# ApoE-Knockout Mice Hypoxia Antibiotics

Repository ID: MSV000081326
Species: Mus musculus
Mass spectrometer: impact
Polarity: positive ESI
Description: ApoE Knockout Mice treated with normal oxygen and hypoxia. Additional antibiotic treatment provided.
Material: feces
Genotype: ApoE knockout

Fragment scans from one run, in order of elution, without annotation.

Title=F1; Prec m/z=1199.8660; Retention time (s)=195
m/z (Th)	RelativeIntensity
413.2658	205
414.2709	54
415.2820	1000
416.2849	265
417.2888	51
433.2914	263
434.2948	97
807.5712	164
808.5748	93
$$$$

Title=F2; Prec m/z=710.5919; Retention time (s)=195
m/z (Th)	RelativeIntensity
282.2787	129
300.2892	231
318.3000	1000
319.3034	221
$$$$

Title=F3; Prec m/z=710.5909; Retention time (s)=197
m/z (Th)	RelativeIntensity
282.2793	115
300.2890	173
318.2996	1000
319.3023	211
$$$$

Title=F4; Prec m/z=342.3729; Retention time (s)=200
m/z (Th)	RelativeIntensity
86.0976	50
113.0634	47
121.0666	44
137.0556	43
146.0664	32
152.0309	42
172.1228	50
183.1008	44
184.2094	157
185.2059	44
186.1801	56
186.2215	237
187.2293	86
200.1921	36
201.2102	34
202.1907	55
202.2212	109
203.2270	28
214.1334	47
217.0784	35
224.2421	43
246.0484	46
247.2900	42
278.2845	81
287.1420	40
288.2750	31
306.2796	31
309.3098	43
342.3715	1000
$$$$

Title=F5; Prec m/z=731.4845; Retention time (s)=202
m/z (Th)	RelativeIntensity
282.2793	41
321.1811	526
322.1860	206
323.1901	72
337.2381	94
339.1941	1000
339.2526	160
340.1953	244
340.2770	113
341.1986	46
341.2803	54
415.2802	71
$$$$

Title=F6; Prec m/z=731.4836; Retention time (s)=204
m/z (Th)	RelativeIntensity
96.0386	100
114.0629	87
133.1018	105
167.0737	138
167.1020	97
173.0437	97
180.1067	146
184.0768	212
207.1424	100
228.0693	92
232.0988	90
257.2070	92
282.2817	102
321.1826	803
322.1863	164
332.2345	107
333.1826	97
337.2328	92
337.2772	128
338.2335	105
339.1914	1000
339.2525	335
340.1962	458
340.2499	233
340.2906	100
362.2158	118
375.2293	118
379.1548	148
395.2234	105
413.2619	161
415.2750	197
433.2891	115
434.2968	148
547.6041	92
609.2757	95
709.9750	90
$$$$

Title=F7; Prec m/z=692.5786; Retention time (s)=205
m/z (Th)	RelativeIntensity
161.1301	47
163.1129	57
211.2063	53
215.1808	43
252.2716	79
265.2692	48
282.2777	1000
283.2820	231
300.2890	111
315.1913	46
337.1836	50
355.1862	40
355.2667	51
357.2764	83
690.4067	47
$$$$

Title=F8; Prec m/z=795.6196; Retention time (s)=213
m/z (Th)	RelativeIntensity
104.1069	282
184.0741	625
185.0774	52
478.3284	83
496.3393	1000
497.3432	292
498.3445	46
$$$$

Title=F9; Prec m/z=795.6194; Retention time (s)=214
m/z (Th)	RelativeIntensity
104.1075	285
184.0740	661
185.0795	41
478.3273	85
496.3389	1000
497.3417	297
498.3452	46
$$$$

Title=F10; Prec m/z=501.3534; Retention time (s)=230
m/z (Th)	RelativeIntensity
86.0791	84
123.1217	107
126.0088	79
126.0580	76
130.0896	99
151.1113	81
161.1388	89
184.0127	107
184.0733	322
185.0724	114
187.0778	79
193.1623	86
195.0043	112
201.1221	84
237.1468	81
259.1661	86
263.1456	84
278.1703	84
282.2699	86
284.2440	79
308.3279	86
310.2972	86
327.2948	107
344.0027	94
357.1656	89
364.2781	79
382.1308	84
387.1728	89
394.3568	86
441.2578	84
443.2539	162
459.2266	99
459.2542	173
499.3358	140
499.3767	109
501.3530	1000
$$$$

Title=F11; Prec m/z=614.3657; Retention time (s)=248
m/z (Th)	RelativeIntensity
86.0588	88
98.0573	77
107.0350	84
109.1031	93
122.0622	119
140.0713	194
143.0841	75
146.0583	121
147.1188	88
158.0816	552
176.0927	121
202.0518	97
202.0856	673
220.0388	128
236.9905	82
247.1743	77
276.0696	95
294.0526	84
311.1354	102
313.1519	1000
314.1527	79
315.1668	351
323.1378	102
325.1490	364
326.1555	161
326.2186	84
341.3070	861
342.3057	254
352.1474	119
424.1223	84
468.7374	91
482.2766	86
484.2509	79
542.3221	196
560.3280	166
562.3436	97
$$$$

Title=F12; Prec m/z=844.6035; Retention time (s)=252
m/z (Th)	RelativeIntensity
86.0948	43
104.1078	243
146.9820	91
421.2628	52
487.2798	796
488.2853	194
546.3519	1000
547.3560	310
548.3627	56
$$$$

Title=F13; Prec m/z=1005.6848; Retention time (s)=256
m/z (Th)	RelativeIntensity
104.1073	145
184.0734	314
487.2834	48
506.3577	89
524.3705	1000
525.3727	309
526.3786	62
546.3489	90
$$$$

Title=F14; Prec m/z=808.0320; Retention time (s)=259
m/z (Th)	RelativeIntensity
104.1067	765
105.1099	77
137.0697	47
146.9774	60
147.9848	49
175.1510	48
184.0717	129
185.0787	63
198.0894	66
268.1486	49
295.2294	47
317.2428	45
341.3088	73
342.3081	57
342.3342	45
353.1338	45
487.2800	1000
488.2829	457
489.2330	48
489.2778	133
514.2982	47
514.3401	48
524.2513	47
525.3764	49
546.2624	49
546.3517	886
546.4818	67
547.3553	315
548.3644	159
600.7905	47
606.5590	48
614.2290	53
626.5744	57
751.4949	49
804.4419	56
805.4568	100
$$$$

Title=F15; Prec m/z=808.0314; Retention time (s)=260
m/z (Th)	RelativeIntensity
104.1058	494
105.0887	122
146.9843	419
173.0830	117
173.1317	77
175.1167	89
180.0952	79
184.0748	263
185.1327	84
245.2307	77
288.1282	99
293.1765	99
295.2247	87
310.3183	97
330.2701	89
333.2770	82
341.3058	82
351.2314	82
356.0961	82
396.4159	77
463.2221	127
469.2763	82
487.2802	1000
488.2789	454
489.2878	139
490.2885	79
493.2802	102
506.3564	82
513.3022	109
524.2830	79
524.3801	99
546.3517	878
547.3524	243
548.3538	84
605.5193	92
805.0236	82
$$$$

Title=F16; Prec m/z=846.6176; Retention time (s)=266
m/z (Th)	RelativeIntensity
104.1073	301
146.9831	44
487.2796	676
488.2826	165
546.3523	1000
547.3560	262
548.3584	43
$$$$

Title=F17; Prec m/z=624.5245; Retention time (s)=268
m/z (Th)	RelativeIntensity
323.2563	1000
324.2591	185
622.0278	152
$$$$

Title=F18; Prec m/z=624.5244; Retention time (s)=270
m/z (Th)	RelativeIntensity
323.2565	1000
324.2595	198
540.0060	56
622.0281	358
$$$$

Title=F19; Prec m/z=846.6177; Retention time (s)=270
m/z (Th)	RelativeIntensity
104.1074	392
146.9817	50
487.2793	688
488.2832	217
489.2876	46
546.3522	1000
547.3560	281
548.3591	51
$$$$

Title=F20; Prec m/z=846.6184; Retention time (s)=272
m/z (Th)	RelativeIntensity
104.1074	467
146.9819	53
487.2784	897
488.2843	221
546.2531	57
546.3509	1000
547.3547	262
548.3617	55
$$$$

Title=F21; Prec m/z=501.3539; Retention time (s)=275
m/z (Th)	RelativeIntensity
84.0497	30
85.1009	30
97.0561	23
98.9823	74
108.0779	21
124.0738	23
127.1403	26
165.0998	19
173.0281	38
175.1511	24
185.0814	39
188.1062	28
202.1176	21
219.1042	23
219.1765	25
230.0556	26
249.1035	25
284.1300	21
311.2383	26
322.2769	19
323.2474	29
337.2726	34
338.2722	19
340.2937	22
341.2887	18
383.1477	26
384.3649	40
386.2489	21
443.2444	24
454.3784	19
455.4274	25
461.2565	33
482.4056	22
499.3342	33
499.4247	68
501.3522	1000
$$$$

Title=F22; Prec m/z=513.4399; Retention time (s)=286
m/z (Th)	RelativeIntensity
81.0517	44
95.0828	50
97.0993	42
98.9665	56
104.1061	48
123.1196	41
165.1336	40
175.1142	40
177.1306	44
184.0738	68
187.8960	49
192.1397	68
209.0672	42
220.0990	45
226.1608	44
229.1193	42
236.1300	41
237.1655	77
238.1157	72
240.1062	40
243.2049	42
272.2501	41
341.3035	82
367.3177	41
384.2985	49
384.3635	53
385.3652	68
392.2088	44
397.2095	44
452.4298	42
459.2963	66
468.4213	193
469.4200	113
470.4550	54
511.3942	50
513.4405	1000
$$$$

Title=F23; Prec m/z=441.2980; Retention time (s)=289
m/z (Th)	RelativeIntensity
84.0789	85
96.0777	65
107.0845	69
116.0667	62
119.0745	71
137.0488	65
140.0685	60
141.0739	75
144.1008	62
158.0902	73
159.0089	89
161.1268	71
165.0766	69
171.1212	67
175.1200	67
191.0235	62
193.0656	69
201.1280	65
213.1178	65
213.1571	77
257.2273	60
283.2610	75
289.2484	69
320.3398	79
349.2454	69
371.1941	67
424.3644	58
439.3482	42
441.2965	1000
$$$$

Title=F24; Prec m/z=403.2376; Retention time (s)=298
m/z (Th)	RelativeIntensity
148.0775	194
162.0922	118
173.0837	210
174.0922	550
175.0949	100
186.0931	100
187.0980	318
188.1084	704
196.1127	138
198.0880	124
202.1224	466
212.1105	112
213.1151	184
214.1220	236
216.1398	194
228.1376	784
229.1425	144
266.1535	218
267.1582	104
291.1183	124
305.1638	128
319.1424	120
332.1473	102
333.1567	112
345.1595	148
346.1590	140
347.1748	310
359.1788	134
360.1784	136
361.1873	116
372.1936	168
373.1923	1000
374.1944	186
387.2119	176
388.2130	286
403.2383	448
$$$$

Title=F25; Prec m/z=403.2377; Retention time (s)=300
m/z (Th)	RelativeIntensity
120.0804	91
137.0471	132
148.0760	245
160.0774	84
162.0903	147
173.0854	112
174.0920	351
184.0736	152
186.0964	99
187.1029	139
188.0733	125
188.1077	768
189.1070	128
198.0929	180
201.1162	151
202.1231	435
213.1160	370
214.1217	152
216.1351	193
228.1388	866
241.1488	97
266.2638	87
305.1595	156
307.1375	89
320.1507	169
333.1599	106
345.1596	147
347.1747	204
359.1769	128
360.1831	97
373.1928	1000
374.1957	180
375.2030	104
387.2083	139
388.2150	390
403.2382	225
$$$$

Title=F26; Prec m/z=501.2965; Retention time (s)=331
m/z (Th)	RelativeIntensity
96.0894	41
101.0716	61
107.0701	46
107.0865	38
108.0780	38
118.0488	42
130.0443	54
135.1137	43
140.0648	27
151.0749	47
173.0596	45
197.0827	37
202.1006	38
212.9579	41
217.0311	45
226.1173	27
243.2112	42
300.2772	41
307.2462	40
321.2778	40
327.2983	36
331.2083	40
384.3610	47
387.3691	45
397.3424	29
398.3136	38
451.2869	38
461.2611	60
463.2525	38
499.3291	64
499.4305	88
501.2966	1000
$$$$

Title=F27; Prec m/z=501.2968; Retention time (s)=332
m/z (Th)	RelativeIntensity
86.0958	35
107.0866	50
137.1304	35
158.0582	38
165.0978	44
166.0587	35
174.0136	35
181.0901	38
189.0853	37
197.0771	34
208.0437	34
224.0992	38
288.1825	46
297.2998	40
327.2762	25
356.2865	28
483.3445	24
499.3647	47
499.4280	46
501.2979	1000
$$$$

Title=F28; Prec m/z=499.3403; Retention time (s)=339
m/z (Th)	RelativeIntensity
85.0255	82
85.1045	112
97.1012	84
98.9823	105
104.1051	64
114.0587	79
114.0917	69
155.0139	79
173.0961	84
178.1098	82
184.0734	322
197.0936	87
199.0208	66
201.1306	77
208.1036	89
213.0972	82
215.1895	79
238.1107	79
343.3715	79
359.1615	87
365.1986	79
384.3576	51
399.2266	59
412.2883	77
422.3728	92
427.2511	97
481.3017	69
482.3274	74
483.3246	64
496.3677	84
496.4149	51
497.2421	82
499.3369	1000
$$$$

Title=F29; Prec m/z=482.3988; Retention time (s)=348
m/z (Th)	RelativeIntensity
98.9872	34
108.0924	38
148.1277	33
156.8891	32
157.0987	37
165.0925	57
180.1037	23
194.1143	51
201.1307	32
206.1164	52
207.1233	34
219.1543	39
220.1295	31
225.0750	35
252.2564	35
264.1283	25
264.2607	24
265.2575	34
282.2467	34
282.2835	33
283.2110	32
321.2748	27
341.2992	95
421.3587	40
422.3280	32
465.3699	32
467.3847	32
468.2591	34
479.2726	46
482.3994	1000
$$$$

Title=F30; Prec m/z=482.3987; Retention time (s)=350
m/z (Th)	RelativeIntensity
81.0697	38
96.0465	36
104.1051	44
105.0664	40
126.0253	34
127.0595	42
135.1184	45
137.0605	35
139.0681	45
182.1214	34
187.0290	38
189.1154	38
194.1161	75
196.1310	34
206.1190	80
207.1254	61
208.1346	48
220.1396	36
222.1420	41
223.0680	31
264.0978	35
264.1462	31
283.2045	40
341.3109	35
392.3746	39
414.2689	34
482.3983	1000
$$$$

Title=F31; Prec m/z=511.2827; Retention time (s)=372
m/z (Th)	RelativeIntensity
109.0969	81
114.0885	86
117.0901	81
125.0629	72
142.9390	1000
144.9350	79
147.1140	69
159.1194	79
160.9442	58
161.1340	46
163.1181	76
166.0946	74
180.1547	58
184.0561	72
188.9265	74
233.2015	81
252.2438	76
294.3235	76
297.0903	76
311.2208	88
381.1585	72
384.3493	120
385.1383	102
415.2415	86
443.2630	100
509.3295	58
$$$$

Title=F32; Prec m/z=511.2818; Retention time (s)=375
m/z (Th)	RelativeIntensity
109.1031	73
133.1006	108
140.0515	73
140.9579	94
142.9398	1000
144.9395	116
147.1189	69
153.0542	62
160.9485	87
216.1900	64
229.1903	69
230.1001	60
235.1427	64
258.1857	54
309.1446	62
340.2645	75
387.2047	79
411.3188	71
415.2347	79
417.3331	52
443.2708	96
459.3008	119
508.4166	48
$$$$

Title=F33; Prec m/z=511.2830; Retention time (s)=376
m/z (Th)	RelativeIntensity
77.0401	130
84.0461	103
99.0776	78
104.0523	73
106.0669	90
108.0127	73
109.0907	76
126.0156	73
130.0943	73
133.0983	83
142.0248	64
142.9403	1000
142.9747	73
147.1175	73
160.9497	144
161.1308	66
163.1411	76
164.1525	86
187.0731	81
254.0404	86
273.2772	73
296.2159	88
356.2845	76
378.2806	88
440.3079	49
441.0995	90
459.4631	73
467.4077	49
468.4128	66
508.3341	81
509.3183	81
$$$$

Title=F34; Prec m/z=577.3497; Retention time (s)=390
m/z (Th)	RelativeIntensity
96.0875	63
135.0860	61
142.9354	63
164.9225	146
172.0785	66
184.0737	72
190.0915	70
257.0807	53
377.2419	59
531.3654	57
541.4220	49
546.3190	70
575.4351	46
575.5315	44
577.3480	1000
$$$$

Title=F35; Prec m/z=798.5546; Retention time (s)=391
m/z (Th)	RelativeIntensity
87.1076	47
95.0867	105
115.0733	46
126.0581	47
133.1005	47
146.9821	70
156.1417	56
184.0743	1000
185.0761	93
198.0894	55
252.0319	52
264.2271	55
264.2647	55
271.1866	50
279.1739	53
284.2957	62
285.2939	68
309.3126	56
312.3002	59
326.3071	85
339.2916	55
352.8532	49
355.1500	53
357.8647	50
372.0309	83
372.0766	80
406.2055	50
538.5189	478
539.5191	264
612.5833	52
613.5087	70
615.5388	47
680.4738	50
737.5007	61
738.5693	99
739.4876	58
$$$$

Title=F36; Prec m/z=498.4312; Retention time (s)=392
m/z (Th)	RelativeIntensity
104.1112	118
132.0618	79
159.1194	86
163.0877	79
164.1468	54
165.1535	84
171.1134	79
175.0800	74
176.1453	69
184.0744	64
196.1185	74
210.1506	158
222.0826	76
222.1433	143
223.1641	84
226.1279	79
283.2648	74
323.3478	81
384.3533	81
452.4320	67
453.4166	64
495.4103	103
496.3459	84
496.3980	54
498.4309	1000
$$$$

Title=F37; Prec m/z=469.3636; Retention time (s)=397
m/z (Th)	RelativeIntensity
103.0977	101
116.0688	88
126.0939	91
165.0933	70
166.0909	99
186.0668	156
187.0587	127
204.0776	99
215.1781	94
305.2869	143
306.2827	73
311.2525	52
311.2970	190
312.2892	107
328.3195	65
355.2703	78
368.3487	268
394.3752	62
410.2412	83
414.1183	91
452.3233	70
466.2964	94
467.3421	60
467.3866	88
469.3620	1000
$$$$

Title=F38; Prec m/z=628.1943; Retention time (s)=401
m/z (Th)	RelativeIntensity
149.0430	119
153.0369	111
167.0547	175
223.0636	772
224.0682	292
225.0449	645
226.0429	143
227.0320	127
266.2837	297
266.9994	146
267.2899	133
268.9749	260
270.9749	130
281.0508	191
282.0521	188
285.0098	679
286.0092	122
287.0069	257
297.2638	156
299.0616	910
300.0659	377
301.0623	125
303.0207	411
304.0260	127
306.0258	130
314.2840	337
331.0985	114
341.0190	117
355.0701	1000
356.0703	485
357.0693	403
359.0280	361
361.0224	119
371.0994	323
373.0839	268
429.0894	194
$$$$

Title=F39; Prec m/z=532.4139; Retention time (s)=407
m/z (Th)	RelativeIntensity
95.0809	76
120.0609	71
125.0851	78
144.1043	57
149.1042	51
177.1133	63
184.1094	51
193.1597	76
194.0824	78
198.1315	88
198.1763	76
210.1317	86
230.1213	63
243.1113	55
244.1362	106
245.1965	80
256.1066	55
256.1372	149
271.1532	49
293.2994	82
349.1188	65
386.3703	90
413.3040	65
486.4151	69
487.4295	65
511.3194	61
514.4943	63
530.4013	157
532.4142	1000
$$$$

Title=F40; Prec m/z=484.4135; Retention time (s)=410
m/z (Th)	RelativeIntensity
123.1219	78
131.0865	93
147.0923	98
150.1292	80
157.1013	78
162.0518	78
202.0866	152
208.1366	160
209.1377	57
219.1191	83
303.1552	83
341.1872	83
403.3732	78
438.3976	114
482.3434	62
482.3988	207
484.4111	1000
$$$$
